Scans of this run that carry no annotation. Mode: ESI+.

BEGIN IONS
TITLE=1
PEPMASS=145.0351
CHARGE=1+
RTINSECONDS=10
56.965 5
84.960 100
97.007 5
102.970 32
120.981 25
121.966 12
122.019 54
END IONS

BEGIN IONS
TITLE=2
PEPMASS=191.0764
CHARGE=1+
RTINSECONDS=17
62.982 23
80.948 33
82.945 4
84.081 5
134.019 19
173.030 87
174.014 7
174.032 4
191.076 100
END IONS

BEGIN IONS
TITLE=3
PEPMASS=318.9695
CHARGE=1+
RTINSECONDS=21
80.948 100
82.945 12
138.906 23
203.052 96
END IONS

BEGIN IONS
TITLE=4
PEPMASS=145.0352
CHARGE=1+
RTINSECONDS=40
56.965 4
84.960 100
97.008 8
102.970 33
120.981 23
121.966 11
122.019 77
END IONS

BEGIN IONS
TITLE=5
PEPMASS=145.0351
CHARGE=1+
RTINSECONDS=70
56.965 5
84.960 100
97.008 6
102.970 33
120.981 22
121.966 12
122.019 68
END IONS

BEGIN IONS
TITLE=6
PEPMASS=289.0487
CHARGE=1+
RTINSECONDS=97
56.965 5
84.959 30
90.977 27
192.033 17
192.911 21
210.921 18
215.051 4
217.064 23
220.906 18
235.075 15
237.908 23
238.915 15
248.900 34
261.054 100
266.911 33
279.064 52
END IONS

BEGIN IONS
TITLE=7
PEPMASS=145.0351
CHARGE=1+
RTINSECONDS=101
84.960 100
97.007 5
102.970 32
120.981 23
121.966 10
122.019 68
END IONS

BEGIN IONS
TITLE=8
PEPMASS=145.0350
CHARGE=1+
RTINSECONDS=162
84.960 100
97.007 7
102.970 29
120.981 23
121.966 11
122.019 66
END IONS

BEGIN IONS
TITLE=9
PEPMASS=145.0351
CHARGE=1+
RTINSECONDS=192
62.929 4
84.960 100
97.008 8
102.970 31
120.981 21
121.966 23
122.019 87
END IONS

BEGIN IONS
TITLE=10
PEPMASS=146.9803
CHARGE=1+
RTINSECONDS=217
64.927 17
84.960 17
88.953 22
97.008 23
105.954 6
106.963 5
120.024 4
122.019 21
123.022 11
123.964 100
124.015 91
130.008 4
142.025 13
146.981 6
END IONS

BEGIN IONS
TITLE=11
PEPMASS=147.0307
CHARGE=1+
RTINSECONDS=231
64.927 22
84.960 19
88.952 20
97.008 15
102.970 4
106.963 6
122.019 7
123.964 100
124.015 86
130.008 5
142.026 12
147.031 4
END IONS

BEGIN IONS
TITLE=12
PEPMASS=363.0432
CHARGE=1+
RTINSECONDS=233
90.977 8
151.930 6
208.039 16
250.938 7
289.098 9
311.972 8
335.048 31
353.058 100
363.043 59
END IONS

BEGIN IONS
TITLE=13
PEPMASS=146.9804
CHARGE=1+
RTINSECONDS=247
64.928 15
84.960 20
88.953 19
97.008 17
106.963 5
122.019 11
123.023 6
123.964 100
124.015 70
142.026 12
END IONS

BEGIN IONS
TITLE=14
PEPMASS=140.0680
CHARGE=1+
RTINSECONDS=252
56.965 75
74.097 62
97.991 3
111.968 3
114.089 5
116.002 4
116.965 20
116.972 6
140.068 100
END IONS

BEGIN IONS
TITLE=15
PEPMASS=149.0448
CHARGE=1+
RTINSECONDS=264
67.935 4
71.929 6
88.952 9
89.940 6
91.057 18
93.036 8
97.008 20
99.003 33
105.033 6
107.950 20
122.019 100
125.961 28
130.967 10
132.003 7
141.838 4
149.045 37
END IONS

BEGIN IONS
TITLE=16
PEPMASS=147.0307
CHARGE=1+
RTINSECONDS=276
64.928 18
83.013 4
84.960 16
88.952 14
97.007 11
105.954 5
122.019 11
123.023 5
123.964 100
124.015 66
142.025 11
END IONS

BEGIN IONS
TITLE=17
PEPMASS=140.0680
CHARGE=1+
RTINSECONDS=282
56.965 89
74.097 58
114.089 6
116.965 11
116.972 8
140.068 100
END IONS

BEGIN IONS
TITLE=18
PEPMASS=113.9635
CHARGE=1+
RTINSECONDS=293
71.029 100
72.937 24
80.034 39
90.948 18
91.001 7
91.057 6
96.081 19
100.024 5
108.958 6
END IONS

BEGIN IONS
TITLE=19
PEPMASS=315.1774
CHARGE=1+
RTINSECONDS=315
84.960 3
130.935 3
149.059 5
170.013 3
204.933 4
222.260 3
232.928 16
250.938 12
315.177 100
END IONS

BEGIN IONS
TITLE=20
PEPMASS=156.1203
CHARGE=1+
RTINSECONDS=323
53.940 6
56.965 8
74.931 5
74.938 5
77.042 14
93.037 10
105.073 100
113.964 5
115.964 18
126.955 7
133.104 22
133.975 9
144.966 6
END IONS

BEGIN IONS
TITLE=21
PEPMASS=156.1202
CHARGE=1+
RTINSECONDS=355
53.939 4
56.965 5
74.938 4
77.042 14
93.037 8
105.073 100
115.964 17
126.955 4
133.104 29
133.975 9
144.966 4
END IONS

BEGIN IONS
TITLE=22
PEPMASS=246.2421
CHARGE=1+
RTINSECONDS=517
124.087 100
126.862 5
146.961 8
176.972 23
194.983 10
228.234 7
246.242 78
END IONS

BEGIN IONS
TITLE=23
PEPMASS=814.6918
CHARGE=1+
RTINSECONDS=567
86.096 13
125.000 5
184.073 100
185.077 15
END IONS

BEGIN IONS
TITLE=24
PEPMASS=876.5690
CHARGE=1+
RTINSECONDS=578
86.097 32
146.982 49
184.073 100
625.517 8
749.505 6
808.583 9
END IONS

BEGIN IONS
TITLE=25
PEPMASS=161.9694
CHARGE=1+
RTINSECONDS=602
117.980 37
121.076 100
122.084 30
END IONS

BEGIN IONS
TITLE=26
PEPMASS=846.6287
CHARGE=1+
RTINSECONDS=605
71.086 5
86.096 29
146.981 22
184.073 100
END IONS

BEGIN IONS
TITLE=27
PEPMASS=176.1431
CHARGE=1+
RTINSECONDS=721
72.897 3
107.967 4
176.143 100
END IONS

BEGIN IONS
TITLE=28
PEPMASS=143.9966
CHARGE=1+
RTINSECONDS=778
56.965 14
70.013 12
79.018 100
84.960 7
88.023 60
121.966 9
END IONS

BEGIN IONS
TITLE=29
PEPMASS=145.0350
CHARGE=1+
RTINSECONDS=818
56.965 4
84.960 100
97.007 6
102.970 34
120.981 22
121.966 7
122.019 59
END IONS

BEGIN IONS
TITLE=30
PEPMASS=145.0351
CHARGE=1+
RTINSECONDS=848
56.965 4
62.929 6
84.960 100
97.007 7
102.970 33
120.981 23
121.966 37
122.019 73
END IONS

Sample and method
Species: Homo sapiens
Instrument: Q Exactive
Run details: extract: 80% ethanol; dose: dilution factor 25; material: serum (NIST SRM 1950); method: Luna 1.6 um C18 Polar
Study: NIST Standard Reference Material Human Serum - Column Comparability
